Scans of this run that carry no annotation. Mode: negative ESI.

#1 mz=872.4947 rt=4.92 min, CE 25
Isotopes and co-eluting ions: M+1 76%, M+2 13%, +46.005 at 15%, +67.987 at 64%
736.518,1000 226.764,150 487.314,54 110.936,44 139.142,43

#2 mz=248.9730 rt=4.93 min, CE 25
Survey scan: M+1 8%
248.973,1000 112.985,47 154.973,9 180.912,7

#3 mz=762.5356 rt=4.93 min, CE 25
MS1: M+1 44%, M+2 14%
762.535,1000 301.219,20 255.233,10 327.231,8 416.668,7 309.975,7 608.264,6 112.885,5

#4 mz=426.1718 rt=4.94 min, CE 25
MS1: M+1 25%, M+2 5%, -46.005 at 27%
381.174,1000 115.920,695 99.925,570 144.922,266 226.754,229 116.927,161 301.230,144 192.945,78 275.268,78 81.042,72 110.960,66

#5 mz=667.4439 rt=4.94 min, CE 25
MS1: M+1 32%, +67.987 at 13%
255.233,1000 301.230,835 75.051,364 148.857,325

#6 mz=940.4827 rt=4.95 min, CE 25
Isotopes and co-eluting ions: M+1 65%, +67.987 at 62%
736.520,1000 438.814,132 282.283,129 105.009,129

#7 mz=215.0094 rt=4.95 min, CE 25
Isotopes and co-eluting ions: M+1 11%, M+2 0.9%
215.009,1000 215.128,10 215.058,9 215.048,6 214.961,6

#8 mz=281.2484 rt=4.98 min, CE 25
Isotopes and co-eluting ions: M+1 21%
281.248,1000 157.941,9

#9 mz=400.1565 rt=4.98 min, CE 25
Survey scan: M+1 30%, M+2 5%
355.157,1000 99.925,776 115.920,689 227.785,296 144.922,245 364.171,172 301.216,171 323.689,170 116.928,148 244.945,136 90.074,129 212.841,126 122.038,124 110.021,122

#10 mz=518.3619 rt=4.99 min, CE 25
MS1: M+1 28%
518.361,1000 196.037,127 228.005,115 301.221,57 295.719,55 280.340,54 315.785,54

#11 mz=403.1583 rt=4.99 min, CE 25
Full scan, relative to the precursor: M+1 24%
99.925,1000 403.159,892 115.920,611 226.981,468 116.928,414 301.210,277

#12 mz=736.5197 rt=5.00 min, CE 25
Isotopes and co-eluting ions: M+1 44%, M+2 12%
736.519,1000 81.835,34 184.124,11

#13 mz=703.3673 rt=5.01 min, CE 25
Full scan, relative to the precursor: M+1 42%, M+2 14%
115.920,1000 158.975,910 100.932,96 230.736,54 144.899,46 220.877,44 110.940,43 365.977,41 404.892,41

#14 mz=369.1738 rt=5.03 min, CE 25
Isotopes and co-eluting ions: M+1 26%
369.173,1000 116.927,189 99.925,61 115.920,50 357.174,27 164.926,18 325.183,15 339.162,15 100.933,10 301.238,10

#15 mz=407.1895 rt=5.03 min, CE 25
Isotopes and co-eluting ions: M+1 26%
407.189,1000 116.928,235 115.920,128 99.924,107 294.717,42 144.895,42

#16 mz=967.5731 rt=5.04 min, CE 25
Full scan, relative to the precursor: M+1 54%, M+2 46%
655.425,1000 709.425,194 437.251,170 258.078,125 347.220,120 610.755,113

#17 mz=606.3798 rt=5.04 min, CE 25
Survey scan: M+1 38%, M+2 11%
301.204,1000 301.240,690 279.794,474 108.040,438 114.903,435 389.856,411

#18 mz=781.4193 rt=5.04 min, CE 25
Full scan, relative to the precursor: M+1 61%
115.920,1000 158.975,771 244.951,147

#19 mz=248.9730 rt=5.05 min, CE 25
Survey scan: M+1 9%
248.973,1000 112.985,60 154.973,8 180.911,6

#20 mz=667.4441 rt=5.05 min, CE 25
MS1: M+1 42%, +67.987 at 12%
255.234,1000 226.752,387 301.202,203 172.819,162

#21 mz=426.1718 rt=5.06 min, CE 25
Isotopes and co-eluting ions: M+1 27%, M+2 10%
381.174,1000 115.920,690 301.218,572 99.924,560 144.922,323 221.848,252 148.083,235

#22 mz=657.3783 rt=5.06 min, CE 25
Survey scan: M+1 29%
112.985,1000 488.691,52 214.962,51 135.859,48 369.436,47 236.139,43 168.034,42

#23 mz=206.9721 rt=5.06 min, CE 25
162.982,1000 206.972,540 118.992,152 163.076,60 164.895,53 163.003,52 121.028,51 163.111,43

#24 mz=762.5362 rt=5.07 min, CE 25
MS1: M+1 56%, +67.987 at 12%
762.534,1000 115.920,43 301.231,26 124.957,25 175.227,22

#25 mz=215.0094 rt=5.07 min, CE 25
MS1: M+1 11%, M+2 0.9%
215.009,1000 215.127,11 215.058,10 215.048,6 214.970,5

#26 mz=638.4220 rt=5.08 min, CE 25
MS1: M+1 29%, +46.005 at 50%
369.173,1000 226.777,477 301.238,405 556.383,262 301.204,229 155.151,213 345.059,201 216.884,196 435.663,194 480.464,188

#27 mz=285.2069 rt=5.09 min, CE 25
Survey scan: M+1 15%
285.206,1000 75.007,195

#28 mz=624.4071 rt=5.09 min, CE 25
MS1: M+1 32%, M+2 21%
355.158,1000 369.172,601 572.153,346 575.496,343 88.949,299 107.015,289

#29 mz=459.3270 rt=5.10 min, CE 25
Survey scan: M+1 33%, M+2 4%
459.327,1000 174.955,30 427.138,25 229.164,17 301.230,16 309.300,14 126.980,13 388.110,12 76.082,11

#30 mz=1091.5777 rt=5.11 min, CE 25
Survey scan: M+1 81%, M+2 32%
115.920,1000 158.974,615 228.004,137 301.222,128 440.278,77 503.166,70 99.925,65 197.231,61 93.098,56 122.950,52

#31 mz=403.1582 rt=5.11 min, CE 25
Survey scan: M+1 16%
99.925,1000 403.157,854 301.219,590 115.919,533 116.928,448 154.931,345 230.971,253 198.923,205 79.913,173

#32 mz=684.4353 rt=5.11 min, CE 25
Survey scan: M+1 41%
112.985,1000 301.232,781 228.242,428 112.995,367

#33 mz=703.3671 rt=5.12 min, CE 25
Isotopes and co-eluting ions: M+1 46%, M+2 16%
115.920,1000 158.975,1000 100.933,96

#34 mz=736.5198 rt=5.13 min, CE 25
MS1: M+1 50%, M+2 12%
736.520,1000 112.984,14 162.930,14 465.794,13 97.121,12

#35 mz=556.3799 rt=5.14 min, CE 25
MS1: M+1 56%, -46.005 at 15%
556.380,1000 277.121,41 296.267,40 115.889,37 316.308,35

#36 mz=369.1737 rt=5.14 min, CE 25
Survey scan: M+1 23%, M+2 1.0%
369.173,1000 116.927,201 99.925,55 115.919,44 357.174,34 325.184,26 164.927,20 339.162,15 100.933,10 228.266,8

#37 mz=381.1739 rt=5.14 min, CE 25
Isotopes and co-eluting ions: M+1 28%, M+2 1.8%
381.174,1000 116.928,207 99.925,96 115.920,53 369.172,28 301.221,26 337.185,23 100.932,16 336.169,14

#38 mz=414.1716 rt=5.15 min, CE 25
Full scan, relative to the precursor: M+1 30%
369.174,1000 115.920,802 99.925,561 144.923,246 301.222,234 116.928,152

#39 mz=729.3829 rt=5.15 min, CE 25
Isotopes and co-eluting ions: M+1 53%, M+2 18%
115.920,1000 158.975,896 100.933,117 301.235,57 301.201,51 110.940,42

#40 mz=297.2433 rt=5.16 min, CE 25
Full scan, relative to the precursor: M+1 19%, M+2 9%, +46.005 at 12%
297.243,1000 297.207,106 297.169,40 297.276,32

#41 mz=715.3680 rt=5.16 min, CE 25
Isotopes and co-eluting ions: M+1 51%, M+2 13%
115.919,1000 158.975,901 301.208,165 301.241,163 572.150,125 626.908,124 112.985,122 453.154,121 282.108,115 195.821,104 174.123,104

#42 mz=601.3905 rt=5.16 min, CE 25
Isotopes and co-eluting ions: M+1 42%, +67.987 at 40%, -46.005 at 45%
277.120,1000 168.057,864 358.856,828 141.899,758 185.890,693

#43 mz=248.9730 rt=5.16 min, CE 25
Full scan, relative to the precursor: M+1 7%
248.973,1000 112.985,59 154.973,11

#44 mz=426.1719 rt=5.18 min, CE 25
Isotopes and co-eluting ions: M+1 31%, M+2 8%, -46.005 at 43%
381.174,1000 115.920,808 99.925,758 228.094,298 301.223,287 197.224,183 144.922,162 189.129,157 119.957,147 336.137,138

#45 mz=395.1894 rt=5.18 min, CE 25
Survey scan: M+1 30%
395.190,1000 116.927,197 115.920,79 190.928,74 99.924,70 174.956,67 301.220,56 146.938,36 334.193,27 250.303,26 118.896,24

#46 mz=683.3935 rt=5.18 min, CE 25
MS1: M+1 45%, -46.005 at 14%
112.985,1000 255.233,223 126.904,112 602.096,91 200.965,88 491.358,85 262.141,83 168.030,79 331.974,77

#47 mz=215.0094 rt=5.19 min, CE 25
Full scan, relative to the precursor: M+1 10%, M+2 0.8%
215.009,1000 215.128,10 214.960,7 215.057,7 215.048,6

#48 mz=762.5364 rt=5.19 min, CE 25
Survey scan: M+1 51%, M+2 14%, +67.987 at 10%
762.534,1000 327.232,22 255.231,22 230.186,19 712.773,19 504.731,18 295.195,17 237.846,16 467.473,16 506.144,15 628.941,15 293.235,14 207.002,14 138.025,13

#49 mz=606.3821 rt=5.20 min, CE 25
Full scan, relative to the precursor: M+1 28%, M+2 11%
606.382,1000 277.122,78 341.008,77 168.064,74 165.045,63 146.896,61 351.420,57 152.050,53 277.155,53

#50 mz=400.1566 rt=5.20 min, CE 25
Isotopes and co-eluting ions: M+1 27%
355.159,1000 99.925,671 115.920,638 301.218,420 144.923,283 110.939,262 120.952,218 223.742,197

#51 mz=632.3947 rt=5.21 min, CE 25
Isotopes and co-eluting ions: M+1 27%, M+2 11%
227.931,1000 301.209,476 328.738,398 334.020,394 103.985,384 619.002,383 314.941,379 199.923,362

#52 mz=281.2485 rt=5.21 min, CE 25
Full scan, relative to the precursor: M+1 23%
281.248,1000 281.218,26 281.285,21 281.175,13 281.139,12

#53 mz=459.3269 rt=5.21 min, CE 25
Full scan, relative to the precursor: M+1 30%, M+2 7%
459.327,1000 229.877,22 174.955,22 427.138,21 452.718,17 242.296,16 168.060,15

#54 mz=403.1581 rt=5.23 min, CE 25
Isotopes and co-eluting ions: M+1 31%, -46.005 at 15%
403.157,1000 99.925,870 115.920,607 116.928,465 198.922,447 301.241,364 168.053,297 233.015,297 154.932,293 128.140,285 85.940,277 390.757,263 251.155,227

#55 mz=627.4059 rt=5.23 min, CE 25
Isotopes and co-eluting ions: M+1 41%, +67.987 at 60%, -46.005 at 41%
277.123,1000 168.052,765 522.916,708 123.906,703 125.018,635

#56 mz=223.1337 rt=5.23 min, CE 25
223.133,1000 179.107,246 181.123,246 179.070,233 110.933,164

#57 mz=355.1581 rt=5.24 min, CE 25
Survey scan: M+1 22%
355.158,1000 116.928,229 99.925,61 115.920,46 343.156,26 301.218,22 96.916,21 153.154,20 325.149,19 298.085,18 190.940,17

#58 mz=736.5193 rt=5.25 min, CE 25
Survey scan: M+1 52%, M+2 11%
736.519,1000 301.206,64 301.239,59 112.985,35 294.907,30

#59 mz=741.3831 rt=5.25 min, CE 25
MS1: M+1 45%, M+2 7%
115.920,1000 158.975,940 230.739,126 100.933,102 526.209,100 583.752,79 115.073,78 287.218,77 272.249,76 116.965,68

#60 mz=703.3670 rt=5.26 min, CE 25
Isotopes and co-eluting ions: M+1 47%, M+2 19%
158.974,1000 115.920,980 181.858,283 110.932,267 101.061,259

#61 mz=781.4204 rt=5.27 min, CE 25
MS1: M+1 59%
158.975,1000 115.920,974 301.217,465 640.383,236 227.046,214 707.423,206 341.795,204 590.966,204 369.444,182

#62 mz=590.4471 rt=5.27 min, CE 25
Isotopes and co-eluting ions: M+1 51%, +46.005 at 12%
590.446,1000 301.218,48 386.860,36 378.042,30 232.241,29

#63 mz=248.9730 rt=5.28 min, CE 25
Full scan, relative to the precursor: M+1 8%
248.973,1000 112.985,53 154.973,8

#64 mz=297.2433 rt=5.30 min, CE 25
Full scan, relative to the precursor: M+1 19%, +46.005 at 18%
297.243,1000 227.759,51

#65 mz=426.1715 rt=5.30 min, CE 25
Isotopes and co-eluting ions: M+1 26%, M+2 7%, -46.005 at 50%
381.173,1000 99.925,884 115.919,625 227.225,599 214.185,316 301.207,296 323.243,292 301.238,288 339.212,265 158.056,237 81.940,216

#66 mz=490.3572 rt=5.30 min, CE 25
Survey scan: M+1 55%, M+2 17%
490.357,1000 301.214,75 120.901,23 166.071,21

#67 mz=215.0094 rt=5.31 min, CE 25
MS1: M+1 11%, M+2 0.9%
215.009,1000 215.128,10 215.058,9 215.048,6 214.971,5

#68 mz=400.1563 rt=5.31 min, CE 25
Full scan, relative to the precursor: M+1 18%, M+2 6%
355.158,1000 115.920,559 99.925,540 144.922,346 231.866,216 176.174,175

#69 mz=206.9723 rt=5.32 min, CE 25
162.982,1000 206.973,568 118.993,168 163.076,75 163.003,68 121.029,61 163.039,42

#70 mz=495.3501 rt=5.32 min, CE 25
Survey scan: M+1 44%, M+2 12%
495.352,1000 114.919,32 482.141,31 293.299,30

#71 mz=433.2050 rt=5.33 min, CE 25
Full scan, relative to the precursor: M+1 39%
433.204,1000 99.925,275 98.084,139 301.209,128 122.867,124 134.867,116

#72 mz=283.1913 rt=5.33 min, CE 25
283.193,1000 227.931,176 265.181,119 221.192,110 89.094,94

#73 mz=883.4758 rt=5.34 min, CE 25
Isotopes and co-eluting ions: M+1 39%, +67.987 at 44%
815.485,1000 301.229,715 327.232,714 277.217,608 303.233,540 127.115,385 770.924,363 274.889,360 596.638,347 183.056,331 672.034,330

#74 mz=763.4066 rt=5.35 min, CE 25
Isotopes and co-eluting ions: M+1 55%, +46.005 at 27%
115.920,1000 112.984,718 301.222,647 158.974,619 427.299,330 332.168,322 246.067,318 198.997,310 92.010,305

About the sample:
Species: Mus musculus
Instrument: Thermo Q Exactive Plus Orbitrap
Time: 3 h NAC
Method: negative mode, reversed phase C18
Genotype: wild type
Treatment: 24 h fasting then N-acetylcysteine
Material: liver
Sample: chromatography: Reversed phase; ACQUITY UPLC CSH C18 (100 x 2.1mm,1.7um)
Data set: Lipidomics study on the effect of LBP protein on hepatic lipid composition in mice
